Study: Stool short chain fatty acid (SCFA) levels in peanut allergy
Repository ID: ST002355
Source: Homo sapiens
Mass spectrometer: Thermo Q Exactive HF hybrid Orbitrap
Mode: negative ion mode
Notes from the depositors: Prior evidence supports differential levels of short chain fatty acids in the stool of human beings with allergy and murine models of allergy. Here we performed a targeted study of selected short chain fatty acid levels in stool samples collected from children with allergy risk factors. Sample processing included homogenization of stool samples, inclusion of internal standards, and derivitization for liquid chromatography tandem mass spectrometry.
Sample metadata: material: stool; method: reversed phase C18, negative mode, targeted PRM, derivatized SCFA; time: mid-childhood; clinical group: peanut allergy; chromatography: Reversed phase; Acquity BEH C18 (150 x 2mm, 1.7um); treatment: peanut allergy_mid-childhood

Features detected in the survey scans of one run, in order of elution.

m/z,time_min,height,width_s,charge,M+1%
406.020,9.99,9.0e3,17,-,-
409.051,9.99,8.9e3,8,-,-
405.001,9.99,8.8e3,2,-,-
349.049,9.99,8.2e3,6,-,-
304.915,10.00,9.9e3,10,-,-
174.926,10.00,7.0e3,3,-,-
475.022,10.00,6.9e3,3,-,-
322.998,10.00,3.8e4,10,-,-
235.990,10.00,1.9e4,6,-,-
335.054,10.00,1.4e4,72,-,-
360.993,10.00,6.6e3,3,-,-
266.990,10.01,1.2e4,32,-,-
329.043,10.01,9.2e3,4,-,-
166.014,10.01,8.6e3,3,-,-
256.939,10.01,7.4e3,3,-,-
434.991,10.01,7.4e3,3,-,-
299.052,10.01,7.0e3,2,-,-
234.984,10.01,9.0e3,9,-,-
443.866,10.01,7.5e3,1,-,-
219.008,10.02,7.2e3,4,-,-
473.006,10.02,6.3e3,1,-,-
333.157,10.02,7.3e3,2,-,-
184.889,10.02,7.2e3,4,-,-
443.169,10.03,1.2e4,3,-,-
278.987,10.03,1.1e4,6,-,-
417.037,10.03,9.5e3,11,-,-
289.028,10.03,9.3e3,5,-,-
346.166,10.03,9.2e3,2,-,-
163.941,10.03,9.1e3,5,-,-
172.830,10.03,8.7e3,11,-,-
350.859,10.03,8.2e3,4,-,-
302.992,10.03,8.1e3,5,-,-
375.029,10.03,9.4e3,9,-,-
155.873,10.03,8.9e3,4,-,-
312.990,10.03,8.2e3,5,-,-
243.947,10.03,7.3e3,3,-,-
346.998,10.03,7.1e3,2,-,-
300.161,10.04,1.3e4,2,-,-
394.976,10.04,1.1e4,4,-,-
193.926,10.04,7.6e3,6,-,-
388.986,10.04,1.1e4,8,-,-
356.979,10.04,1.0e4,4,-,-
377.045,10.04,7.4e3,3,-,-
256.102,10.04,1.6e4,5,-,-
174.997,10.04,9.9e3,8,-,-
396.995,10.04,8.0e3,3,-,-
174.914,10.04,7.8e3,2,-,-
317.830,10.04,6.5e3,3,-,-
171.831,10.05,3.6e4,4,-,-
235.862,10.05,1.9e4,6,-,-
484.221,10.05,1.7e4,3,-,-
345.038,10.06,1.2e4,40,-,-
438.215,10.06,8.6e3,2,-,-
189.954,10.06,8.2e3,5,-,-
280.983,10.06,3.8e4,6,-,-
234.934,10.06,8.3e3,6,-,-
415.002,10.06,6.8e3,2,-,-
192.945,10.07,1.3e4,10,-,-
246.073,10.07,9.7e3,2,-,-
329.043,10.07,8.9e3,3,-,-
304.915,10.07,8.9e3,6,-,-
230.989,10.07,8.0e3,4,-,-
196.947,10.07,8.0e3,3,-,-
375.239,10.07,8.9e3,2,-,-
267.909,10.07,7.0e3,2,-,-
330.085,10.08,3.7e4,4,-,-
341.095,10.08,2.3e4,3,-,-
208.036,10.08,1.2e4,3,-,-
413.258,10.08,1.1e4,1,-,-
286.992,10.08,1.0e4,9,-,-
289.008,10.08,9.7e3,7,-,-
242.176,10.08,8.5e3,2,-,-
407.035,10.08,8.0e3,3,-,-
215.129,10.08,7.6e3,2,-,-
199.001,10.08,7.4e3,3,-,-
165.043,10.08,2.9e4,4,-,-
227.042,10.08,2.2e4,3,-,-
160.892,10.08,1.1e4,22,-,-
187.941,10.08,8.2e3,5,-,-
409.031,10.09,1.0e4,13,-,-
375.878,10.09,9.0e3,2,-,-
234.912,10.09,8.1e3,8,-,-
272.899,10.09,7.4e3,2,-,-
235.990,10.09,2.0e4,10,-,-
241.892,10.09,1.2e4,62,-,-
269.002,10.09,8.8e3,2,-,-
155.873,10.09,8.8e3,2,-,-
434.991,10.09,7.8e3,6,-,-
306.999,10.10,1.9e4,39,-,-
212.998,10.10,1.5e4,20,-,-
259.930,10.10,1.3e4,4,-,-
374.014,10.10,1.0e4,8,-,-
473.006,10.10,8.5e3,1,-,-
159.981,10.10,8.3e3,4,-,-
261.927,10.10,8.2e3,2,-,-
220.984,10.10,1.7e4,15,-,-
207.077,10.10,1.1e4,2,-,-
315.833,10.10,1.0e4,43,-,-
245.005,10.10,8.2e3,3,-,-
265.995,10.11,3.1e4,10,-,-
482.205,10.11,2.6e4,3,-,-
361.955,10.11,1.4e4,3,-,-
229.874,10.11,1.2e4,9,-,-
273.919,10.11,9.6e3,13,-,-
261.016,10.11,8.8e3,4,-,-
385.051,10.11,8.2e3,1,-,-
436.987,10.11,7.7e3,7,-,-
322.993,10.12,1.1e4,2,-,-
178.993,10.12,1.1e4,2,-,-
308.916,10.12,9.7e3,19,-,-
368.890,10.12,8.6e3,7,-,-
429.019,10.12,7.5e3,4,-,-
342.984,10.12,1.1e4,10,-,-
302.992,10.12,9.7e3,3,-,-
285.126,10.13,1.5e4,8,-,-
451.271,10.13,1.5e4,2,-,-
379.004,10.13,1.0e4,25,-,-
304.915,10.13,9.0e3,5,-,-
229.144,10.13,2.4e4,4,-,-
265.068,10.13,8.3e3,3,-,-
273.001,10.13,7.6e3,2,-,-
172.830,10.13,7.1e3,2,-,-
349.030,10.14,9.3e3,4,-,-
165.894,10.14,1.1e4,40,-,-
309.018,10.14,8.0e3,3,-,-
239.998,10.14,7.3e3,2,-,-
294.986,10.15,9.2e3,9,-,-
174.997,10.15,8.9e3,5,-,-
282.954,10.15,8.2e3,4,-,-
237.113,10.15,1.0e4,3,-,-
327.974,10.15,8.5e3,3,-,-
415.058,10.15,8.2e3,6,-,-
234.934,10.15,7.9e3,7,-,-
230.909,10.15,7.4e3,3,-,-
292.987,10.16,2.9e4,33,-,-
413.258,10.16,9.0e3,1,-,-
367.060,10.16,8.6e3,2,-,-
257.025,10.16,8.5e3,2,-,-
171.831,10.16,3.7e4,10,-,-
301.058,10.16,1.8e4,3,-,-
236.104,10.16,1.1e4,7,-,-
311.834,10.16,1.1e4,29,-,-
299.052,10.16,8.3e3,4,-,-
393.000,10.16,8.0e3,5,-,-
349.050,10.16,8.9e3,14,-,-
224.979,10.16,8.9e3,5,-,-
155.873,10.16,8.2e3,2,-,-
234.912,10.16,7.9e3,3,-,-
317.831,10.16,7.8e3,1,-,-
396.995,10.16,7.6e3,7,-,-
257.022,10.16,7.5e3,3,-,-
322.887,10.16,7.1e3,5,-,-
228.903,10.17,1.1e4,7,-,-
251.051,10.17,8.5e3,4,-,-
184.889,10.17,7.2e3,2,-,-
208.984,10.18,1.3e4,12,-,-
165.055,10.18,1.0e4,6,-,-
293.023,10.18,9.6e3,17,-,-
219.045,10.18,9.4e3,8,-,-
427.318,10.19,1.3e4,2,-,-
207.060,10.19,1.1e4,2,-,-
180.991,10.19,9.1e3,6,-,-
187.038,10.19,8.4e3,5,-,-
237.925,10.19,7.3e3,2,-,-
377.044,10.19,9.1e3,10,-,-
188.887,10.19,7.7e3,7,-,-
160.892,10.20,1.0e4,9,-,-
164.928,10.20,9.9e3,2,-,-
265.067,10.20,9.4e3,6,-,-
193.926,10.20,8.5e3,3,-,-
262.995,10.20,1.6e4,23,-,-
368.148,10.20,1.1e4,2,-,-
347.013,10.20,1.0e4,8,-,-
304.916,10.20,7.0e3,3,-,-
259.020,10.20,6.9e3,4,-,-
447.009,10.20,6.5e3,2,-,-
398.990,10.20,1.1e4,19,-,-
291.027,10.21,1.1e4,6,-,-
271.038,10.21,9.9e3,15,-,-
362.970,10.21,9.6e3,3,-,-
430.996,10.21,9.5e3,8,-,-
289.008,10.21,8.5e3,5,-,-
159.893,10.21,7.8e3,6,-,-
282.954,10.21,7.2e3,2,-,-
349.029,10.21,9.9e3,4,-,-
239.014,10.21,9.9e3,13,-,-
329.023,10.21,9.5e3,2,-,-
174.997,10.21,9.4e3,6,-,-
466.162,10.22,1.8e4,3,-,-
434.991,10.22,9.6e3,8,-,-
429.153,10.22,9.5e3,2,-,-
313.165,10.22,7.8e3,6,-,-
456.134,10.22,1.0e4,2,-,-
361.014,10.22,9.9e3,23,-,-
224.995,10.22,9.6e3,4,-,-
242.989,10.22,9.1e3,12,-,-
174.914,10.22,7.4e3,3,-,-
338.192,10.23,2.3e4,3,-,-
480.272,10.23,1.8e4,2,-,-
205.087,10.23,9.4e3,4,-,-
322.993,10.23,9.1e3,7,-,-
368.890,10.23,7.9e3,2,-,-
161.035,10.23,3.1e4,3,-,-
235.861,10.23,1.9e4,16,-,-
245.005,10.23,1.1e4,14,-,-
217.009,10.23,7.2e3,2,-,-
207.005,10.23,9.5e3,4,-,-
155.873,10.23,8.8e3,3,-,-
286.993,10.23,8.4e3,2,-,-
350.859,10.23,7.5e3,3,-,-
375.239,10.24,1.0e4,2,-,-
296.891,10.24,9.8e3,11,-,-
321.038,10.24,7.4e3,3,-,-
264.935,10.24,7.2e3,3,-,-
215.129,10.24,6.9e3,2,-,-
335.173,10.24,1.9e4,3,-,-
166.926,10.24,9.6e3,4,-,-
405.001,10.24,9.6e3,13,-,-
199.001,10.24,7.3e3,4,-,-
365.044,10.25,1.1e4,65,-,-
316.891,10.25,1.4e4,2,-,-
382.995,10.25,1.3e4,16,-,-
309.018,10.25,9.8e3,4,-,-
234.934,10.25,8.7e3,2,-,-
487.021,10.25,8.3e3,4,-,-
187.038,10.25,8.1e3,4,-,-
459.048,10.26,1.0e4,15,-,-
219.020,10.26,8.6e3,1,-,-
187.018,10.26,8.4e3,12,-,-
327.974,10.26,8.0e3,5,-,-
318.092,10.26,4.0e4,3,-,-
217.963,10.26,2.9e4,3,-,-
393.020,10.26,1.1e4,33,-,-
212.997,10.26,1.1e4,7,-,-
228.903,10.26,8.7e3,2,-,-
375.029,10.26,7.8e3,3,-,-
174.998,10.27,1.2e4,3,-,-
219.960,10.27,1.1e4,2,-,-
256.846,10.27,1.1e4,18,-,-
366.984,10.27,9.6e3,7,-,-
368.890,10.27,8.3e3,1,-,-
151.039,10.27,7.8e3,2,-,-
308.125,10.27,4.0e4,4,-,-
276.099,10.27,2.5e4,3,-,-
299.017,10.27,1.1e4,34,-,-
312.990,10.27,1.1e4,3,-,-
251.015,10.27,9.9e3,6,-,-
230.988,10.27,9.1e3,4,-,-
315.074,10.27,2.8e4,3,-,-
304.915,10.27,9.2e3,6,-,-
187.888,10.27,8.8e3,7,-,-
475.023,10.27,7.8e3,3,-,-
344.007,10.27,7.4e3,1,-,-
166.050,10.28,2.5e4,11,-,-
172.830,10.28,7.3e3,2,-,-
461.044,10.28,9.5e3,4,-,-
237.925,10.28,9.3e3,5,-,-
196.947,10.28,8.7e3,4,-,-
214.994,10.28,7.6e3,3,-,-
359.092,10.29,1.4e4,2,-,-
345.038,10.29,1.1e4,15,-,-
219.045,10.29,8.9e3,7,-,-
394.976,10.29,8.1e3,5,-,-
174.914,10.29,7.4e3,2,-,-
298.001,10.29,1.7e4,8,-,-
234.984,10.29,1.3e4,37,-,-
386.111,10.29,1.1e4,1,-,-
356.831,10.29,7.4e3,2,-,-
196.984,10.30,1.0e4,12,-,-
248.080,10.30,9.8e3,18,-,-
254.990,10.30,9.6e3,13,-,-
331.039,10.30,7.7e3,2,-,-
443.053,10.30,6.7e3,3,-,-
471.010,10.30,8.5e3,4,-,-
361.050,10.30,8.5e3,9,-,-
234.912,10.30,7.7e3,3,-,-
443.866,10.30,7.3e3,2,-,-
242.176,10.30,7.2e3,2,-,-
449.151,10.31,1.8e4,3,-,-
193.926,10.31,8.3e3,4,-,-
407.035,10.31,7.8e3,2,-,-
212.997,10.31,1.2e4,5,-,-
168.836,10.31,1.0e4,26,-,-
315.064,10.31,7.7e3,3,-,-
197.003,10.32,1.8e4,16,-,-
315.834,10.32,1.0e4,2,-,-
327.974,10.32,8.1e3,3,-,-
274.020,10.32,8.0e3,2,-,-
280.131,10.32,1.1e4,2,-,-
164.928,10.32,9.8e3,3,-,-
352.988,10.32,9.4e3,2,-,-
368.148,10.32,8.1e3,2,-,-
217.009,10.32,7.5e3,2,-,-
396.892,10.33,1.2e4,17,-,-
409.051,10.33,9.4e3,14,-,-
169.008,10.33,8.9e3,5,-,-
313.032,10.33,8.6e3,3,-,-
289.008,10.33,7.6e3,3,-,-
308.138,10.33,1.0e4,2,-,-
324.989,10.33,8.5e3,4,-,-
475.023,10.33,8.5e3,4,-,-
234.934,10.33,8.4e3,3,-,-
199.001,10.33,7.5e3,3,-,-
180.923,10.34,9.4e3,19,-,-
228.903,10.34,8.8e3,7,-,-
313.165,10.34,8.3e3,3,-,-
372.994,10.34,8.0e3,5,-,-
330.900,10.34,7.7e3,3,-,-
329.023,10.34,7.2e3,1,-,-
212.997,10.34,1.2e4,4,-,-
264.935,10.34,8.9e3,3,-,-
405.001,10.34,7.2e3,2,-,-
286.976,10.34,2.0e4,16,-,-
229.874,10.35,7.9e3,3,-,-
254.990,10.35,7.2e3,2,-,-
220.984,10.35,1.0e4,8,-,-
457.032,10.35,9.7e3,6,-,-
287.016,10.35,8.3e3,3,-,-
452.999,10.35,7.8e3,3,-,-
216.937,10.35,6.8e3,2,-,-
215.051,10.36,2.7e4,6,-,-
173.118,10.36,1.7e4,6,-,-
261.189,10.36,1.1e4,3,-,-
406.021,10.36,8.0e3,3,-,-
324.989,10.36,7.8e3,2,-,-
265.890,10.36,7.4e3,1,-,-
180.991,10.36,6.9e3,2,-,-
273.919,10.36,9.6e3,4,-,-
230.989,10.36,8.5e3,5,-,-
299.012,10.36,8.2e3,8,-,-
467.034,10.36,7.4e3,3,-,-
281.042,10.36,7.3e3,3,-,-
196.947,10.36,7.0e3,2,-,-
409.031,10.37,9.1e3,5,-,-
203.013,10.37,8.8e3,1,-,-
447.009,10.37,7.9e3,2,-,-
379.080,10.37,1.4e4,2,-,-
250.047,10.37,9.2e3,2,-,-
174.997,10.37,9.1e3,6,-,-
356.831,10.37,8.7e3,14,-,-
248.979,10.37,7.7e3,3,-,-
187.888,10.37,7.2e3,1,-,-
199.134,10.37,1.5e4,10,-,-
296.891,10.37,9.7e3,5,-,-
289.008,10.37,8.1e3,3,-,-
437.007,10.37,7.0e3,2,-,-
305.007,10.38,2.5e4,15,-,-
377.045,10.38,1.1e4,7,-,-
262.851,10.38,9.7e3,20,-,-
174.914,10.38,7.4e3,3,-,-
159.981,10.38,7.1e3,2,-,-
293.003,10.38,1.4e4,8,-,-
352.989,10.38,1.1e4,15,-,-
166.926,10.38,9.8e3,2,-,-
172.830,10.38,8.2e3,6,-,-
331.039,10.38,7.1e3,3,-,-
217.144,10.39,2.3e4,8,-,-
250.888,10.39,1.1e4,65,-,-
237.925,10.39,8.3e3,3,-,-
186.998,10.39,8.2e3,3,-,-
185.003,10.39,7.5e3,3,-,-
152.996,10.39,8.8e3,2,-,-
471.010,10.39,8.3e3,2,-,-
217.009,10.39,7.6e3,1,-,-
264.935,10.39,7.6e3,2,-,-
245.004,10.39,6.9e3,2,-,-
306.987,10.40,1.4e4,10,-,-
361.050,10.40,7.8e3,3,-,-
443.866,10.40,7.0e3,3,-,-
235.098,10.40,3.8e4,3,-,-
379.004,10.41,9.2e3,18,-,-
234.912,10.41,7.6e3,4,-,-
187.038,10.41,6.9e3,4,-,-
236.995,10.41,6.9e3,4,-,-
329.234,10.41,4.0e4,3,-,-
275.012,10.41,1.2e4,33,-,-
322.977,10.41,1.2e4,6,-,-
193.926,10.41,8.6e3,10,-,-
208.072,10.41,8.3e3,8,-,-
375.029,10.41,8.2e3,2,-,-
207.005,10.41,9.9e3,9,-,-
171.831,10.42,3.8e4,4,-,-
216.993,10.42,9.1e3,17,-,-
329.023,10.42,1.1e4,10,-,-
327.974,10.42,8.5e3,2,-,-
360.994,10.42,8.1e3,8,-,-
409.051,10.42,8.0e3,3,-,-
227.011,10.43,7.8e3,3,-,-
484.221,10.43,2.4e4,3,-,-
245.005,10.43,8.7e3,1,-,-
406.021,10.43,8.5e3,5,-,-
312.973,10.43,8.5e3,4,-,-
407.035,10.43,8.3e3,3,-,-
229.874,10.43,8.2e3,9,-,-
311.013,10.44,3.2e4,29,-,-
235.990,10.44,1.8e4,17,-,-
424.011,10.44,1.0e4,5,-,-
198.922,10.44,1.0e4,25,-,-
356.979,10.44,1.0e4,15,-,-
309.018,10.44,8.3e3,7,-,-
